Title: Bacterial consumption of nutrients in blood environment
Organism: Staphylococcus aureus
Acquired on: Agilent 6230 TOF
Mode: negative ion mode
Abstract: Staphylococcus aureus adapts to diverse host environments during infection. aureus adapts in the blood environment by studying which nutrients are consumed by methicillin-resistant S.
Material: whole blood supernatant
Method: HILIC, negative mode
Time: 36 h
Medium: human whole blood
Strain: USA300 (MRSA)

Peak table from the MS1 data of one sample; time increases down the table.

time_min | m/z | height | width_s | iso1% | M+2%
6.70 | 1038.011 | 7.1e3 | 20 | - | -
6.72 | 620.844 | 3.8e4 | 46 | 18 | 22
6.72 | 824.806 | 2.5e4 | 41 | - | -
6.74 | 976.754 | 1.3e4 | 42 | - | -
6.74 | 874.760 | 7.7e3 | 34 | - | -
6.75 | 798.802 | 1.0e4 | 47 | 47 | -
6.75 | 1022.721 | 8.0e3 | 14 | - | -
6.75 | 942.747 | 6.5e3 | 34 | 62 | -
6.77 | 1044.742 | 9.9e3 | 39 | 57 | -
6.77 | 758.818 | 7.6e3 | 30 | - | -
6.77 | 842.782 | 7.0e3 | 31 | - | -
6.79 | 908.767 | 1.6e4 | 40 | 39 | -
6.79 | 662.829 | 9.9e3 | 52 | - | -
6.79 | 696.813 | 8.1e3 | 27 | 48 | -
6.79 | 1196.688 | 6.5e3 | 38 | - | -
6.82 | 992.728 | 1.0e4 | 40 | - | -
6.82 | 1018.736 | 6.6e3 | 43 | 59 | -
6.84 | 832.788 | 8.4e3 | 36 | - | -
6.85 | 688.831 | 3.5e4 | 45 | - | -
6.85 | 840.780 | 2.2e4 | 42 | 32 | -
6.85 | 814.776 | 8.2e3 | 44 | - | -
6.87 | 1119.712 | 6.8e3 | 58 | 105 | -
6.89 | 790.792 | 8.6e3 | 14 | 43 | -
6.89 | 858.771 | 7.2e3 | 8 | - | -
6.89 | 882.763 | 7.1e3 | 44 | - | -
6.89 | 916.749 | 6.6e3 | 33 | - | -
6.90 | 552.857 | 3.8e4 | 48 | - | -
6.90 | 940.671 | 9.7e3 | 9 | - | -
6.90 | 1128.702 | 7.2e3 | 37 | 66 | -
6.92 | 1060.716 | 9.1e3 | 39 | - | -
6.94 | 832.777 | 6.8e3 | 18 | - | -
6.95 | 218.933 | 9.3e3 | 58 | - | -
6.95 | 678.804 | 8.5e3 | 50 | - | -
6.95 | 486.869 | 7.0e3 | 51 | - | -
6.97 | 950.751 | 6.4e3 | 39 | - | -
6.99 | 378.918 | 8.1e3 | 282 | - | -
6.99 | 774.796 | 7.9e3 | 39 | - | -
6.99 | 764.798 | 7.6e3 | 41 | - | -
6.99 | 738.794 | 6.8e3 | 19 | - | -
7.00 | 772.792 | 2.7e4 | 43 | - | -
7.00 | 706.807 | 9.4e3 | 19 | - | -
7.00 | 637.824 | 6.9e3 | 36 | - | -
7.02 | 924.741 | 1.3e4 | 40 | - | -
7.02 | 746.790 | 9.6e3 | 48 | - | -
7.02 | 705.811 | 8.2e3 | 39 | - | -
7.02 | 334.921 | 6.8e3 | 42 | - | -
7.04 | 136.986 | 7.0e3 | 12 | - | -
7.07 | 704.805 | 2.9e4 | 45 | - | -
7.09 | 773.797 | 8.2e3 | 41 | - | -
7.09 | 1144.678 | 6.8e3 | 31 | 76 | -
7.09 | 958.724 | 6.6e3 | 23 | - | -
7.09 | 670.806 | 6.5e3 | 24 | - | -
7.10 | 806.770 | 8.1e3 | 17 | - | -
7.12 | 610.819 | 6.8e3 | 50 | - | -
7.14 | 484.869 | 3.6e4 | 188 | - | -
7.14 | 856.754 | 2.0e4 | 41 | - | -
7.14 | 1160.642 | 7.0e3 | 70 | 54 | -
7.14 | 890.734 | 6.5e3 | 23 | 64 | -
7.15 | 1008.703 | 9.7e3 | 34 | - | -
7.15 | 722.790 | 8.7e3 | 6 | - | -
7.15 | 136.982 | 6.8e3 | 6 | - | -
7.15 | 789.770 | 6.8e3 | 39 | - | -
7.17 | 1076.691 | 7.8e3 | 33 | 61 | 57
7.17 | 738.780 | 7.6e3 | 10 | 64 | -
7.17 | 822.748 | 6.7e3 | 20 | - | -
7.22 | 940.699 | 1.4e4 | 25 | 42 | -
7.22 | 780.771 | 6.6e3 | 37 | - | -
7.29 | 804.740 | 2.4e4 | 98 | - | -
7.29 | 806.744 | 1.1e4 | 86 | - | -
7.30 | 500.843 | 3.2e4 | 122 | - | -
7.30 | 540.330 | 1.2e4 | 16 | 40 | -
7.30 | 1037.996 | 8.3e3 | 12 | - | -
7.32 | 778.741 | 7.5e3 | 133 | - | -
7.34 | 282.906 | 9.8e3 | 68 | - | -
7.34 | 211.081 | 6.7e3 | 156 | - | -
7.35 | 231.944 | 6.4e3 | 23 | - | -
7.37 | 181.048 | 1.1e4 | 9 | - | -
7.37 | 770.728 | 7.1e3 | 11 | - | -
7.37 | 1008.685 | 6.6e3 | 8 | - | -
7.39 | 316.013 | 9.0e3 | 15 | - | -
7.40 | 325.183 | 6.8e3 | 124 | - | -
7.42 | 1124.616 | 7.4e3 | 71 | - | -
7.44 | 670.772 | 1.1e4 | 70 | - | -
7.44 | 602.780 | 9.1e3 | 56 | - | -
7.44 | 450.829 | 7.3e3 | 66 | - | -
7.45 | 1022.615 | 8.9e3 | 31 | - | -
7.45 | 990.658 | 6.7e3 | 77 | - | -
7.47 | 684.741 | 1.4e4 | 61 | 33 | -
7.47 | 920.656 | 1.0e4 | 55 | - | -
7.47 | 380.842 | 9.3e3 | 54 | - | -
7.47 | 266.933 | 7.9e3 | 73 | - | -
7.49 | 584.804 | 2.7e4 | 94 | - | -
7.49 | 301.000 | 1.4e4 | 144 | - | -
7.49 | 532.791 | 1.3e4 | 57 | - | -
7.49 | 218.932 | 8.9e3 | 16 | - | -
7.49 | 852.668 | 7.1e3 | 34 | - | -
7.49 | 889.705 | 7.1e3 | 82 | - | -
7.50 | 448.830 | 1.9e4 | 58 | 16 | -
7.50 | 791.488 | 1.6e4 | 16 | 48 | -
7.50 | 822.723 | 1.2e4 | 75 | - | -
